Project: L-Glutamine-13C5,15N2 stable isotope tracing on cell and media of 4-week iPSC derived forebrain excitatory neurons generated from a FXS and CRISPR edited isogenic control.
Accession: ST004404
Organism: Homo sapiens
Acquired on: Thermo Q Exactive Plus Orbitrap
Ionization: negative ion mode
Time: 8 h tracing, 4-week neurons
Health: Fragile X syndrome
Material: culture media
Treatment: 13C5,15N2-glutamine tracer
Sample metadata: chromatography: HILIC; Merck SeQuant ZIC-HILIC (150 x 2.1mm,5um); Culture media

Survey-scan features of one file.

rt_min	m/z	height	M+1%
11.78	226.073	2.5e5	6
11.78	182.046	2.5e5	-
11.78	240.089	2.5e5	-
11.78	241.084	2.5e5	6
11.78	232.084	2.4e5	24
11.78	219.088	2.4e5	-
11.78	227.105	2.0e5	-
11.78	212.057	2.0e5	-
11.78	123.030	2.0e5	-
11.78	267.100	1.9e5	-
11.78	224.094	1.9e5	6
11.78	246.100	1.9e5	-
11.78	257.116	1.9e5	-
11.78	230.068	1.9e5	-
11.78	223.074	1.8e5	-
11.78	186.067	1.7e5	-
11.78	206.068	1.7e5	-
11.78	237.871	1.7e5	-
11.78	76.987	1.6e5	-
11.78	271.095	1.6e5	-
11.78	227.069	1.5e5	-
11.78	234.100	1.5e5	-
11.78	194.056	1.5e5	-
11.78	231.100	1.5e5	-
11.78	254.105	1.4e5	-
11.78	201.041	1.4e5	-
11.78	268.096	1.4e5	-
11.78	188.082	1.4e5	-
11.78	119.035	1.4e5	-
11.78	269.116	1.3e5	-
11.78	204.077	1.3e5	-
11.78	239.069	1.3e5	-
11.78	257.079	1.3e5	-
11.78	211.062	1.2e5	-
11.78	134.054	1.2e5	-
11.78	221.068	1.2e5	-
11.78	245.079	1.2e5	-
11.78	273.111	1.2e5	-
11.78	294.112	1.2e5	-
11.78	264.101	1.2e5	-
11.78	174.030	1.2e5	-
11.78	151.070	1.1e5	-
11.78	270.111	1.1e5	-
11.78	179.093	1.1e5	-
11.78	214.109	1.1e5	-
11.78	298.106	1.1e5	-
11.78	238.085	1.1e5	-
11.78	222.078	1.1e5	-
11.78	256.084	1.1e5	-
11.78	131.060	1.1e5	-
11.78	245.116	1.1e5	-
11.78	285.111	1.1e5	-
11.78	175.025	1.0e5	-
11.78	248.079	1.0e5	-
11.78	310.106	9.9e4	-
11.78	208.072	9.8e4	-
11.78	579.028	1.2e5	-
11.80	94.003	4.3e5	-
11.80	147.030	4.1e5	-
11.80	176.046	3.9e5	-
11.80	243.100	3.3e5	-
11.80	218.068	2.7e5	-
11.80	143.035	2.5e5	-
11.80	239.105	2.4e5	-
11.80	237.089	2.4e5	-
11.80	242.105	2.3e5	-
11.80	244.084	2.3e5	-
11.80	182.056	1.9e5	-
11.80	253.085	1.9e5	-
11.80	197.083	1.8e5	-
11.80	178.073	1.7e5	-
11.80	109.003	1.7e5	-
11.80	251.105	1.6e5	-
11.80	164.065	1.5e5	-
11.80	217.084	1.5e5	-
11.80	123.038	1.5e5	-
11.80	258.100	1.4e5	-
11.80	229.073	1.4e5	-
11.80	282.111	1.4e5	-
11.80	84.027	1.4e5	-
11.80	180.041	1.4e5	-
11.80	186.041	1.3e5	-
11.80	92.013	1.3e5	-
11.80	131.043	1.2e5	-
11.80	226.110	1.1e5	-
11.80	167.045	1.1e5	-
11.80	207.052	1.1e5	-
11.80	192.089	1.1e5	-
11.80	256.095	1.1e5	-
11.80	265.085	1.0e5	-
11.80	196.072	9.9e4	-
11.82	311.169	2.0e5	-
11.82	239.871	9.8e4	-
11.82	521.984	9.7e4	24
11.87	240.871	2.7e5	-
11.87	325.185	1.8e5	29
11.87	238.870	1.8e5	-
11.87	234.872	1.7e5	-
11.92	238.910	1.2e5	-
11.94	224.916	9.8e4	-
